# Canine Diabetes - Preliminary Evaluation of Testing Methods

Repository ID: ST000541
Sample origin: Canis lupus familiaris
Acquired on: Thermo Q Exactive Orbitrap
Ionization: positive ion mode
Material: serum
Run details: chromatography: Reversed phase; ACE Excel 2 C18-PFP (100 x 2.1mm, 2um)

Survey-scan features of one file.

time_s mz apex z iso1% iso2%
917 356.3511 2.6e5 1 25 -
917 81.5203 2.4e5 - - -
917 338.3404 2.0e5 1 22 -
918 89.5066 5.2e5 - - -
918 81.5203 1.9e5 - - -
918 70.9909 1.7e5 - - -
919 113.0705 9.3e5 1 5 -
919 81.0447 4.2e5 - - -
919 89.5066 4.6e5 - - -
920 91.0083 3.4e5 - - -
920 81.5203 2.1e5 - - -
921 70.9909 1.6e5 - - -
922 110.0234 2.8e5 - - -
922 91.0083 2.8e5 - - -
922 81.5204 2.8e5 - - -
922 356.3512 2.6e5 1 32 -
922 338.3405 1.8e5 - - -
922 89.0081 4.9e5 - - -
922 226.1584 1.8e5 1 24 -
923 70.9910 1.6e5 - - -
924 92.5031 2.7e5 - - -
924 89.0080 4.7e5 - - -
925 434.7619 2.0e5 - - -
925 350.3253 1.8e5 1 20 -
926 81.5204 2.3e5 - - -
926 92.5031 2.6e5 - - -
927 70.9909 1.7e5 - - -
928 91.0081 3.3e5 - - -
928 279.1583 2.0e5 1 15 -
928 81.5204 2.3e5 - - -
928 149.0229 1.7e5 - - -
929 74.0600 3.6e5 - - -
929 89.5066 4.6e5 - - -
929 407.2782 1.6e5 1 27 -
930 89.0081 4.6e5 - - -
930 91.0083 3.1e5 - - -
930 70.9910 1.6e5 - - -
931 103.0864 6.5e5 - - -
931 89.5066 4.9e5 - - -
931 81.0447 4.0e5 - - -
931 89.0081 4.4e5 - - -
931 101.0344 1.5e5 - - -
931 87.0916 2.3e5 - - -
931 110.9912 2.2e5 - - -
932 89.0081 4.8e5 - - -
932 111.0538 1.6e5 - - -
933 81.5204 2.1e5 - - -
933 89.5066 4.2e5 - - -
934 91.0083 4.0e5 - - -
934 110.9892 3.1e5 - - -
936 70.9909 1.7e5 - - -
937 434.2626 2.0e5 - - -
938 91.0083 3.4e5 - - -
938 97.0760 4.4e5 - - -
938 89.5066 4.6e5 - - -
938 81.0447 4.5e5 - - -
938 89.0081 4.6e5 - - -
938 81.5204 2.2e5 - - -
939 91.0081 3.2e5 - - -
940 81.5204 2.1e5 - - -
940 371.1000 2.6e5 1 37 22
940 559.1299 1.8e5 1 54 -
940 89.5066 4.7e5 - - -
940 92.5031 2.9e5 - - -
940 554.1746 8.8e5 1 52 36
940 87.0916 2.4e5 - - -
940 519.1378 1.8e5 - - -
941 89.0081 4.8e5 - - -
941 91.0083 3.6e5 - - -
942 92.5031 2.7e5 - - -
942 70.9910 1.7e5 - - -
943 91.0083 3.8e5 - - -
943 81.5204 2.2e5 - - -
944 91.0054 1.5e5 - - -
944 89.5066 4.2e5 - - -
945 70.9909 1.9e5 - - -
945 89.0081 4.8e5 - - -
945 92.5031 2.8e5 - - -
946 270.2782 2.4e5 1 21 -
947 89.0081 4.7e5 - - -
947 370.3538 9.8e5 1 16 -
947 367.1879 2.5e5 1 20 40
948 70.9910 2.2e5 - - -
948 81.5203 2.1e5 - - -
948 427.2442 3.7e5 1 31 -
948 127.1115 5.2e5 - - -
948 91.0083 3.7e5 - - -
948 405.2624 3.0e5 1 30 -
949 422.2890 5.0e5 1 27 -
949 89.0081 4.3e5 - - -
950 284.9100 2.2e5 - - -
950 81.5203 2.1e5 - - -
950 108.0683 1.6e5 - - -
950 160.9825 1.6e5 2 22 -
950 89.5066 4.0e5 - - -
950 92.5031 3.1e5 - - -
950 123.0790 1.6e5 - - -
952 400.3409 2.8e5 - - -
952 70.9910 1.8e5 - - -
953 91.0083 3.8e5 - - -
953 81.5204 2.1e5 - - -
953 434.2622 1.6e5 - - -
953 70.9910 1.8e5 - - -
953 114.0163 1.1e6 - - -
954 89.5066 4.3e5 - - -
954 103.0501 2.7e5 - - -
954 87.0916 2.0e5 - - -
954 81.0447 5.1e5 - - -
954 74.0600 3.8e5 - - -
954 81.5203 1.8e5 - - -
955 91.0083 3.7e5 - - -
955 81.5203 2.0e5 - - -
956 352.1769 4.9e5 1 24 35
956 92.5031 3.1e5 - - -
956 70.9909 1.8e5 - - -
956 91.0082 3.4e5 - - -
957 111.1423 1.7e5 - - -
957 81.5203 2.2e5 - - -
957 92.5031 2.8e5 - - -
958 70.9909 1.7e5 - - -
958 81.5203 1.7e5 - - -
958 99.0552 8.2e5 1 5 -
958 81.0447 4.9e5 - - -
958 89.5066 4.5e5 - - -
958 305.2465 7.2e5 1 25 -
958 361.1658 3.7e5 1 23 36
958 70.9910 2.0e5 - - -
959 91.0083 3.6e5 - - -
959 81.5203 1.9e5 - - -
960 89.0080 3.6e5 - - -
960 87.0553 2.5e5 - - -
960 256.2626 9.0e5 1 19 -
960 256.9151 1.9e5 - - -
961 89.0081 4.2e5 - - -
961 89.5066 3.5e5 - - -
961 315.2520 5.9e5 1 21 -
961 81.5204 2.0e5 - - -
962 337.2337 2.0e5 1 20 -
962 435.2316 1.1e6 1 19 -
962 89.5066 3.8e5 - - -
962 434.2621 1.8e5 - - -
963 89.5066 3.7e5 - - -
963 111.0534 2.3e5 - - -
963 426.3566 4.9e5 - - -
963 92.0063 1.5e5 - - -
964 269.2255 1.9e5 1 28 -
964 255.6447 2.3e5 2 35 -
964 70.9909 1.8e5 - - -
964 331.2831 1.6e5 - - -
965 89.0081 4.4e5 - - -
965 81.5203 1.9e5 - - -
965 282.2783 3.0e5 1 20 -
966 421.7629 1.6e5 - - -
967 89.0080 4.1e5 - - -
967 91.0084 3.6e5 - - -
967 92.5031 3.3e5 - - -
968 89.5066 4.1e5 - - -
968 422.2895 1.6e5 1 26 -
968 127.1115 5.4e5 - - -
968 89.0081 4.4e5 - - -
968 70.9910 1.9e5 - - -
968 427.2439 1.6e5 - - -
969 100.0138 1.8e5 - - -
970 81.5204 1.8e5 - - -
971 452.2390 2.4e5 - - -
972 84.0637 5.8e5 - - -
972 89.0081 4.1e5 - - -
972 81.0447 3.3e5 - - -
972 118.0279 2.9e5 - - -
972 81.5203 2.1e5 - - -
972 110.9892 3.3e5 - - -
973 70.9909 2.2e5 - - -
973 832.5811 1.3e6 1 50 -
973 834.5982 1.2e6 - - -
973 782.5654 2.9e5 1 53 -
973 858.5965 2.7e5 1 51 24
973 81.5203 1.9e5 - - -
974 808.5812 6.2e5 1 55 -
974 281.2467 3.1e5 - - -
974 70.9909 2.0e5 - - -
974 122.0710 4.2e5 1 6 -
975 81.0447 4.4e5 - - -
975 87.0553 2.4e5 - - -
975 81.5204 1.9e5 - - -
976 89.0080 4.4e5 - - -
977 92.5031 3.1e5 - - -
977 835.6021 6.3e5 - - -
978 423.2499 3.4e5 1 29 -
979 89.5066 3.7e5 - - -
979 81.5203 2.0e5 - - -
979 91.0084 3.6e5 - - -
980 269.2256 9.5e5 1 20 -
980 89.0081 4.0e5 - - -
980 81.5204 2.0e5 - - -
981 92.5031 2.9e5 - - -
981 81.0447 5.1e5 - - -
981 70.9910 2.0e5 - - -
982 149.0818 1.6e5 - - -
982 89.0081 3.6e5 - - -
982 92.5031 3.0e5 - - -
984 81.5204 1.9e5 - - -
984 89.5066 3.7e5 - - -
984 111.0508 3.4e5 - - -
984 92.5031 3.2e5 - - -
984 84.0637 5.9e5 - - -
984 89.0080 4.0e5 - - -
984 163.0975 1.8e5 - - -
985 111.0912 3.6e5 - - -
985 70.9909 1.8e5 - - -
985 89.5066 3.6e5 - - -
985 81.0447 4.7e5 - - -
985 87.0916 3.0e5 - - -
986 112.0865 2.0e5 - - -
986 113.0705 1.1e6 - - -
986 108.0683 2.4e5 - - -
986 70.9910 2.0e5 - - -
987 89.5066 3.6e5 - - -
987 89.0081 3.5e5 - - -
987 111.0535 2.0e5 - - -
987 100.0110 1.6e5 - - -
987 81.5204 1.7e5 - - -
987 110.0714 1.3e6 - - -
987 126.1024 4.6e5 - - -
987 115.0862 1.6e5 - - -
988 128.1180 5.8e5 - - -
988 128.0817 2.5e5 - - -
988 136.0867 2.0e5 - - -
988 101.0344 1.7e5 - - -
988 153.1132 1.6e5 - - -
988 151.0973 1.6e5 - - -
989 110.9900 3.3e5 - - -
989 92.5031 3.0e5 - - -
989 140.0815 4.9e5 - - -
989 123.0790 2.5e5 - - -
989 91.0083 3.3e5 - - -
990 81.0447 3.5e5 - - -
992 89.5066 4.0e5 - - -
992 81.5204 2.1e5 - - -
993 92.5031 3.3e5 - - -
993 89.5066 3.4e5 - - -
994 81.5204 2.0e5 - - -
994 89.5066 3.4e5 - - -
994 70.9910 2.1e5 - - -
995 81.5203 2.0e5 - - -
995 89.0081 3.6e5 - - -
995 91.0084 3.6e5 - - -
996 89.0081 3.3e5 - - -
996 91.0082 3.2e5 - - -
996 895.6027 2.1e5 - - -
996 81.0447 3.6e5 - - -
996 87.0916 2.1e5 - - -
996 111.0538 1.8e5 - - -
997 149.0228 2.3e5 - - -
997 113.0705 8.7e5 - - -
997 89.5066 3.9e5 - - -
997 140.0816 3.4e5 - - -
997 70.9910 1.9e5 - - -
997 108.0683 1.6e5 - - -
997 89.0081 3.5e5 - - -
998 285.6445 2.2e5 2 38 -
998 413.2646 1.7e5 1 29 -
998 894.5989 3.3e5 - - -
998 81.5203 2.1e5 - - -
999 85.0760 1.2e6 - - -
999 110.9885 3.2e5 - - -
999 139.9876 7.0e5 - - -
999 89.5066 4.4e5 - - -
1000 81.5203 1.6e5 - - -
1000 433.7629 3.9e5 - - -
1000 111.0539 1.6e5 - - -
1001 89.0081 3.9e5 - - -
1001 628.1934 7.4e5 1 57 45
1001 85.0760 1.0e6 - - -
1001 113.0705 3.5e5 - - -
1001 103.0864 2.0e5 - - -
1002 89.5066 4.6e5 - - -
1002 110.9891 3.1e5 - - -
1002 70.9910 2.0e5 - - -
1002 109.0761 3.5e5 - - -
1003 92.5031 3.0e5 - - -
1003 70.9910 2.0e5 - - -
1004 110.9891 3.0e5 - - -
1004 89.5066 4.4e5 - - -
1004 358.3669 4.1e5 1 24 -
1004 92.5031 3.0e5 - - -
1004 85.0760 4.3e5 - - -
1005 91.0084 3.9e5 - - -
1005 89.0081 3.8e5 - - -
1005 81.5204 2.0e5 - - -
1005 434.7621 2.3e5 - - -
1006 74.0600 3.9e5 - - -
1006 228.1952 2.9e5 - - -
1006 110.9894 3.1e5 - - -
1006 434.2639 2.1e5 - - -
1007 81.5204 2.5e5 - - -
1008 81.5204 2.1e5 - - -
1008 762.5903 2.2e5 - - -
1008 91.0079 3.1e5 - - -
1009 90.9766 1.9e5 - - -
1010 143.0813 2.9e5 - - -
1010 111.0513 2.9e5 - - -
1010 81.5204 2.0e5 - - -
1010 91.0084 3.6e5 - - -
1010 89.0080 3.3e5 - - -
1010 92.5031 3.0e5 - - -
1011 111.5188 7.9e5 - - -
1011 125.0820 5.3e5 - - -
1011 81.5203 2.0e5 - - -
1011 807.5714 1.9e5 - - -
1011 94.0650 1.5e5 - - -
1012 81.0447 3.0e5 - - -
1012 152.0464 1.6e5 - - -
1012 108.0808 1.5e5 - - -
1012 165.1131 5.1e5 1 10 -
1012 248.1699 2.3e5 - - -
1013 92.5030 2.7e5 - - -
1013 81.5203 2.2e5 - - -
1013 141.9831 2.8e5 - - -
1014 788.6091 9.6e5 - - -
1014 813.6140 4.6e5 1 31 -
1014 70.9910 1.9e5 - - -
1014 838.6243 5.6e5 - - -
1014 145.9851 2.4e5 - - -
1014 182.0221 1.8e5 - - -
1014 89.5066 4.5e5 - - -
1014 89.0081 3.2e5 - - -
1014 81.0447 3.1e5 - - -
1014 122.0963 2.2e5 - - -
1014 110.0233 2.1e5 - - -
1015 110.9903 2.8e5 - - -
1015 81.5204 2.0e5 - - -
1015 70.9910 1.8e5 - - -
1015 806.5676 3.8e5 - - -
1015 188.9780 3.7e5 - - -
1015 185.9890 3.3e5 - - -
1015 140.9954 3.3e5 - - -
1015 143.9583 2.7e5 - - -
1016 133.0327 1.2e6 - - -
1016 228.0069 7.4e5 - - -
1016 81.5204 2.5e5 - - -
1016 102.0658 1.7e5 - - -
1016 92.5031 3.1e5 - - -
1016 181.0140 2.6e5 - - -
1017 140.0679 3.6e5 - - -
1017 789.6150 3.3e5 - - -
1017 227.0155 1.7e5 - - -
1017 70.9910 1.6e5 - - -
1018 123.0914 3.5e5 - - -
1018 111.0661 2.0e5 - - -
1018 134.0317 1.6e5 - - -
1018 89.5066 3.9e5 - - -
1018 91.0084 3.5e5 - - -
1018 89.0081 3.5e5 - - -
1018 110.9894 3.0e5 - - -
1019 92.5032 2.7e5 - - -
1019 88.0756 1.9e5 - - -
1019 111.0505 2.9e5 - - -
1019 215.9828 1.9e5 - - -
1019 839.6306 1.8e5 1 27 -
1019 270.3148 2.5e5 1 21 -
1019 103.9550 1.9e5 - - -
1020 134.5295 3.9e5 - - -
1020 703.5630 2.2e5 1 56 -
1021 73.0522 1.1e6 1 5 7
1021 82.0481 3.9e5 - - -
1021 97.0523 3.4e5 - - -
1021 100.0391 1.2e6 1 6 -
1021 74.0600 6.2e5 - - -
1021 154.0974 3.9e5 - - -
1021 84.0443 3.4e5 - - -
1021 139.0739 2.6e5 - - -
1021 80.0495 1.9e5 - - -
1021 127.0863 1.5e5 - - -
1021 136.0867 1.2e6 1 7 -
1021 148.0866 1.2e6 - - -
1021 84.0637 9.7e5 - - -
1021 160.0741 5.2e5 - - -
1021 138.1023 4.9e5 - - -
1021 152.0817 4.7e5 - - -
1021 200.0925 3.3e5 - - -
1021 162.0902 3.3e5 - - -
1021 181.1077 3.2e5 - - -
1021 114.0682 2.7e5 1 7 -
1021 165.0772 2.3e5 - - -
1021 147.0664 2.3e5 - - -
1021 175.0982 2.2e5 - - -
1021 177.0768 2.0e5 - - -
1021 164.1005 1.9e5 - - -
1021 97.0760 9.5e5 1 6 -
1021 72.0444 5.5e5 1 6 -
1021 136.0755 1.8e5 - - -
1022 123.0552 9.3e5 - - -
1022 108.0558 6.1e5 - - -
1022 159.0662 3.1e5 - - -
1022 178.0845 3.0e5 - - -
1022 191.0921 2.7e5 - - -
1022 100.0523 1.9e5 - - -
1022 150.0900 1.9e5 - - -
1022 119.0813 1.8e5 - - -
1022 110.0473 8.9e5 - - -
